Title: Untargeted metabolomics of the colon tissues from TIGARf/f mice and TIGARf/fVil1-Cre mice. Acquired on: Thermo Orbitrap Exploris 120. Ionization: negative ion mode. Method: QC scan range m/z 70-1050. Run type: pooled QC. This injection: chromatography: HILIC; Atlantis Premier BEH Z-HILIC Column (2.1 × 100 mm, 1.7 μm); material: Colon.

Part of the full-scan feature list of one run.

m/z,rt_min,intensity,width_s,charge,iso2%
672.9713,6.51,6.1e4,27,-,-
556.9804,6.51,3.0e4,15,-,-
156.9442,6.51,2.9e4,77,-,-
487.9773,6.51,2.3e4,21,-,-
474.9778,6.52,2.8e4,24,-,-
166.9837,6.53,8.2e4,117,-,-
815.0148,6.54,3.4e4,6,-,-
276.9316,6.54,2.6e4,19,-,-
735.0071,6.55,3.4e4,6,-,-
103.0401,6.55,2.4e4,44,-,-
93.0094,6.55,1.5e5,2,-,-
334.0262,6.55,8.0e4,6,2,-
353.0040,6.55,6.1e4,3,-,-
70.3477,6.55,4.3e4,2,-,-
127.0012,6.55,3.2e4,7,-,-
159.8937,6.55,3.0e4,6,-,-
554.1231,6.55,2.9e4,4,-,-
160.8927,6.55,2.3e4,7,-,-
93.0206,6.56,2.0e5,4,-,-
733.0113,6.56,6.5e4,6,-,-
166.9937,6.56,3.8e4,4,-,-
72.7901,6.56,3.4e4,2,-,-
689.0460,6.57,1.8e5,6,1,56
306.0773,6.57,1.5e5,5,-,-
361.9957,6.57,9.1e4,5,-,-
842.0992,6.57,6.3e4,5,-,-
330.9969,6.57,3.0e4,8,-,-
74.1187,6.57,2.8e4,5,-,-
752.0407,6.57,2.6e4,6,-,-
120.0204,6.57,2.5e4,31,-,-
232.9536,6.57,2.3e4,3,-,-
338.0487,6.58,1.3e5,4,-,-
775.0665,6.58,9.6e4,5,1,20
254.0782,6.58,6.6e4,4,-,-
740.0858,6.58,6.1e4,5,-,-
661.0854,6.58,5.9e4,2,2,-
781.0751,6.58,5.7e4,4,-,-
685.0747,6.58,4.7e4,3,-,-
797.0469,6.58,4.2e4,5,-,-
778.0421,6.58,3.9e4,4,-,-
